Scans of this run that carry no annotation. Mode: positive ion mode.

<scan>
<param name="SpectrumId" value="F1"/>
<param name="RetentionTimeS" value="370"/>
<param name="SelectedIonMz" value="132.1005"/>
<moz>86.098 88.007 90.902 113.964 115.962 126.972 132.100</moz>
<i>82 21 8 36 6 8 100</i>
</scan>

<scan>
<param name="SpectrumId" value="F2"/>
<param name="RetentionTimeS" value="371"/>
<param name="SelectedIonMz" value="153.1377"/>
<moz>81.057 134.973 142.971 148.030 153.139</moz>
<i>7 12 5 11 100</i>
</scan>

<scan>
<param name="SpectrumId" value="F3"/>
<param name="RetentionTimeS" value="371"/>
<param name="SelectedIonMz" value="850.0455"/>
<moz>140.065 204.086 215.125 337.946 380.190 419.991 422.313 447.001 451.957 462.682 476.279 508.576 509.652 550.693 570.353 627.529 675.985 715.521 741.037 768.908 779.077 802.929 807.931 808.000 808.972 809.019 839.406 850.044</moz>
<i>8 7 7 7 7 9 7 7 10 6 8 6 6 7 8 6 16 6 7 9 6 8 15 100 6 19 7 21</i>
</scan>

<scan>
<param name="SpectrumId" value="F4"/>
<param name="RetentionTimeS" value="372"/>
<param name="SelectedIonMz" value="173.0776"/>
<moz>114.054 131.925 131.973 133.935 138.034 140.037 148.983 149.940 154.970 167.971 173.077</moz>
<i>12 30 13 13 13 14 5 38 10 8 100</i>
</scan>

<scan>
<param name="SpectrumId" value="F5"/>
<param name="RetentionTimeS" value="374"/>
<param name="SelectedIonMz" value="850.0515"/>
<moz>140.069 154.997 185.949 192.907 197.074 217.136 292.104 313.280 320.856 347.993 348.919 394.751 407.255 436.942 446.985 457.979 478.977 511.972 532.499 583.981 666.599 755.711 756.937 807.913 807.998 808.371 809.008 850.042</moz>
<i>5 5 5 5 6 10 5 6 5 7 5 6 5 5 5 5 5 6 5 7 5 7 5 9 100 8 8 34</i>
</scan>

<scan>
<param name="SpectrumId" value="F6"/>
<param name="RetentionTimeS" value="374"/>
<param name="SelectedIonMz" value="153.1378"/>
<moz>94.898 137.097 153.137</moz>
<i>10 8 100</i>
</scan>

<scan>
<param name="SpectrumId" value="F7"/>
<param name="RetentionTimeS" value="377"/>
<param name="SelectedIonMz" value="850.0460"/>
<moz>159.087 172.115 239.950 274.091 288.929 296.977 299.249 313.269 321.003 337.050 338.756 407.290 437.213 488.817 528.962 543.953 547.530 563.970 592.883 628.661 664.545 667.554 669.450 675.979 778.307 798.351 808.002 808.993</moz>
<i>6 11 6 6 6 7 6 6 8 8 5 6 6 6 9 8 6 14 6 8 8 7 6 18 7 7 100 19</i>
</scan>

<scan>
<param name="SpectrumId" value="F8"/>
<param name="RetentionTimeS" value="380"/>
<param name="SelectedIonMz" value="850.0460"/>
<moz>147.078 191.080 239.280 329.982 343.187 348.976 356.235 359.945 383.995 389.965 394.928 500.840 520.514 520.693 543.950 570.634 580.003 583.258 673.292 675.852 676.981 806.825 808.000 808.150 808.993 810.002 846.449 850.054</moz>
<i>5 7 5 6 6 5 5 6 6 6 4 4 6 5 5 7 4 5 5 5 8 6 100 6 18 8 4 37</i>
</scan>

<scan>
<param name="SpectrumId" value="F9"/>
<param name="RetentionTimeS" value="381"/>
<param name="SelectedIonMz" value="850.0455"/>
<moz>80.947 222.022 245.934 249.256 255.004 299.930 310.882 317.939 389.723 437.194 440.828 475.231 511.253 543.943 579.501 581.646 583.969 598.698 609.248 657.431 663.554 675.984 717.471 763.399 779.743 804.132 808.001 809.006</moz>
<i>5 6 12 6 6 6 5 6 5 5 8 5 8 5 6 5 5 5 5 5 6 9 5 5 5 5 100 8</i>
</scan>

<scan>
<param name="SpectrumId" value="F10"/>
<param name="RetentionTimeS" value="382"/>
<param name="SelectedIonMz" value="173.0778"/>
<moz>126.964 128.144 143.971 144.978 149.970 153.960 154.967 155.975 173.077</moz>
<i>7 14 10 9 11 6 10 8 100</i>
</scan>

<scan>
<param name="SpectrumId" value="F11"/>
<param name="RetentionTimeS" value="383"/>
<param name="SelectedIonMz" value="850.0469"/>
<moz>155.979 284.001 299.928 317.934 348.825 367.898 383.939 410.715 503.961 523.953 545.964 579.627 619.779 637.605 655.977 675.986 677.107 693.832 695.002 710.790 716.672 745.237 788.644 801.509 807.362 808.002 809.009 850.038</moz>
<i>6 7 6 5 6 5 5 5 7 9 5 5 6 8 8 11 6 9 7 5 5 5 6 6 5 100 17 40</i>
</scan>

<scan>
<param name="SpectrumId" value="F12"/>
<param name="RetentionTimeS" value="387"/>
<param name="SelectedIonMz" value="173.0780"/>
<moz>114.941 120.974 131.929 133.931 137.970 147.113 148.978 149.061 149.941 151.940 153.952 173.077</moz>
<i>10 6 29 12 8 11 12 14 5 6 16 100</i>
</scan>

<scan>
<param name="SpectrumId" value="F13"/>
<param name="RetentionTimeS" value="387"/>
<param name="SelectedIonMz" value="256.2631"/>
<moz>135.003 135.080 181.880 191.975 198.009 203.876 208.954 213.889 219.118 229.095 233.892</moz>
<i>36 43 57 100 68 66 25 55 48 61 36</i>
</scan>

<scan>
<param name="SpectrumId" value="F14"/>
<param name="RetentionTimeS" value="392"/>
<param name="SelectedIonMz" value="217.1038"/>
<moz>88.966 115.917 133.931 134.933 135.924 148.030 151.939 169.973 174.904 174.956 192.957 193.054 207.963 217.104</moz>
<i>5 3 8 8 14 9 5 6 5 16 4 6 7 100</i>
</scan>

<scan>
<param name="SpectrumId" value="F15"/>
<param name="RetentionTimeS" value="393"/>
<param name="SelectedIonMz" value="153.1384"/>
<moz>126.062 131.970 135.931 137.034 153.137</moz>
<i>11 14 9 10 100</i>
</scan>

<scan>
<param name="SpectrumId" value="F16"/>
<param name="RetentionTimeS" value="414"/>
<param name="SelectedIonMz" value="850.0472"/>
<moz>198.148 236.922 237.075 257.948 264.282 275.906 285.240 288.847 348.969 359.960 365.985 374.144 385.740 506.246 543.967 583.990 617.332 618.058 627.978 675.966 694.534 722.416 789.349 807.998 809.038 809.996 848.461 850.049</moz>
<i>7 5 5 6 6 5 6 5 10 7 6 5 6 7 7 5 8 8 6 6 8 6 6 100 6 10 7 46</i>
</scan>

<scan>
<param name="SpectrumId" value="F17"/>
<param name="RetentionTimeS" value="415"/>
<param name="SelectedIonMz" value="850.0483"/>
<moz>87.040 121.024 122.103 183.151 226.039 230.979 236.956 242.844 256.019 282.002 305.977 311.047 320.929 394.763 395.258 478.337 563.942 602.869 651.522 675.990 741.525 752.358 755.769 805.503 807.875 808.002 808.999 850.044</moz>
<i>6 9 7 7 9 8 9 6 8 6 11 6 8 6 8 7 10 11 8 7 7 8 11 12 7 100 15 33</i>
</scan>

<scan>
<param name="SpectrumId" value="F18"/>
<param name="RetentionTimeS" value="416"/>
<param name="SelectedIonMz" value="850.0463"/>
<moz>80.947 129.070 180.028 201.101 212.920 226.969 235.813 306.987 315.000 323.662 350.960 507.777 518.780 536.531 543.927 543.968 652.541 695.988 696.257 741.888 744.908 769.359 787.473 807.927 807.999 809.011 809.997 846.588</moz>
<i>6 5 5 6 6 6 8 7 6 6 5 5 7 5 6 5 5 8 6 6 6 6 5 7 100 12 7 8</i>
</scan>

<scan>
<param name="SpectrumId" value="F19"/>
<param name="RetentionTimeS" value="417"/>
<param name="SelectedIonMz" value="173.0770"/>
<moz>131.936 132.958 149.963 153.954 154.963 155.973 167.970 173.077</moz>
<i>13 7 6 20 8 7 9 100</i>
</scan>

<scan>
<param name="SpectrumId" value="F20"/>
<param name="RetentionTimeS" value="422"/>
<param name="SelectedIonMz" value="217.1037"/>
<moz>132.960 133.908 133.927 140.001 151.939 176.952 191.101 195.018 214.913 217.105</moz>
<i>7 4 6 7 17 9 10 6 5 100</i>
</scan>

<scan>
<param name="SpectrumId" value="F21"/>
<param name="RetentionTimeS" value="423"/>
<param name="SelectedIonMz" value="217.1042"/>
<moz>133.925 174.953 217.104</moz>
<i>5 19 100</i>
</scan>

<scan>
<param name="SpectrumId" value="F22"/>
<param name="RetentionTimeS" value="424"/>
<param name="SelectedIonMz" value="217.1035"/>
<moz>111.113 116.970 123.115 133.928 135.963 175.973 184.884 192.912 192.976 194.871 212.012 217.107</moz>
<i>10 12 12 44 10 8 8 17 12 5 12 100</i>
</scan>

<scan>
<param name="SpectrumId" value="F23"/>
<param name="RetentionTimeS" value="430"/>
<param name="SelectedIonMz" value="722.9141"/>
<moz>86.093 121.025 144.067 167.031 168.036 173.196 184.073 185.077 197.045 215.055 221.131 264.267 274.090 275.096 282.279 292.101 308.286 343.147 399.248 503.478 504.551 520.500 521.509 522.505 538.511 578.522 719.535 720.556</moz>
<i>10 9 10 12 13 14 30 15 19 18 12 64 100 20 17 24 9 9 12 12 11 34 19 11 20 53 11 21</i>
</scan>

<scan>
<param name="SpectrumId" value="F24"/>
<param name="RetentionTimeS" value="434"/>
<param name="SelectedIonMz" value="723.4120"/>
<moz>110.059 121.019 144.062 167.034 184.074 221.141 243.810 252.267 264.269 266.282 268.147 274.091 275.099 281.059 292.103 362.271 430.811 502.707 520.514 538.534 539.527 578.533 658.810 666.601 683.580 700.617 719.552 720.517</moz>
<i>9 9 13 33 29 12 13 23 95 17 13 100 34 17 53 11 14 13 33 10 17 25 10 14 10 13 10 10</i>
</scan>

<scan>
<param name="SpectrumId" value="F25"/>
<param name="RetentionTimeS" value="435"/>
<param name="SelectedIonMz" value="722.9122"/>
<moz>121.027 133.086 162.985 167.026 184.069 186.069 214.066 252.267 264.271 265.276 274.044 274.089 275.095 282.277 292.103 316.037 514.232 520.513 538.519 562.217 578.523 621.136 633.849 643.325 701.568 719.534 720.536 720.567</moz>
<i>12 16 12 22 21 12 15 16 74 14 11 100 27 20 45 12 12 16 37 13 55 18 12 14 20 14 12 12</i>
</scan>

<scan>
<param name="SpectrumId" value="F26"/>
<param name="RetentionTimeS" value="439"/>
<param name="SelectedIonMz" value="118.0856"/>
<moz>94.942 103.953 118.084</moz>
<i>11 9 100</i>
</scan>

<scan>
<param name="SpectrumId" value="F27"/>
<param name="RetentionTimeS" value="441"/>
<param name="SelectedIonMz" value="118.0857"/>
<moz>117.081 117.955 117.977 118.087</moz>
<i>13 8 5 100</i>
</scan>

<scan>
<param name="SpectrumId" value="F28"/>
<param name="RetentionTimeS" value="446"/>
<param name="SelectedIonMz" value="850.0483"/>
<moz>184.968 209.016 243.943 245.935 254.134 266.098 297.931 304.073 311.865 313.199 319.937 327.076 340.226 369.042 451.949 504.337 534.323 563.992 675.982 688.874 760.607 795.941 805.418 808.000 808.948 809.001 813.007 850.044</moz>
<i>9 8 8 7 8 7 8 10 10 13 10 8 10 8 20 8 14 9 12 8 14 12 8 100 12 21 10 63</i>
</scan>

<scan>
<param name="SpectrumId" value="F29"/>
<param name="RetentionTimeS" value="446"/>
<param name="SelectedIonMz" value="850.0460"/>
<moz>96.030 171.064 172.006 184.072 239.243 247.950 253.264 258.974 299.252 305.988 308.958 438.142 451.905 478.312 543.964 567.703 583.996 609.325 650.764 655.967 675.978 693.996 805.158 808.004 808.990 832.868 848.491 850.044</moz>
<i>5 5 7 8 6 6 6 7 8 5 5 7 5 7 6 6 6 5 6 8 9 6 6 84 21 6 6 100</i>
</scan>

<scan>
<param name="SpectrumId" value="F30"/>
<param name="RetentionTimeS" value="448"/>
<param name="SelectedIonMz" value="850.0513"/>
<moz>161.029 171.991 185.953 191.182 206.991 218.971 245.940 246.916 281.987 310.071 331.211 387.236 410.746 416.936 469.145 521.958 523.950 551.991 563.972 583.977 604.524 655.972 675.994 684.934 784.588 808.000 809.004 850.043</moz>
<i>4 5 6 4 5 4 5 6 4 6 6 4 4 4 4 4 4 4 7 5 4 6 10 4 4 100 24 23</i>
</scan>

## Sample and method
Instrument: maXis
Run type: blank
Project: CalTech murine model autism study
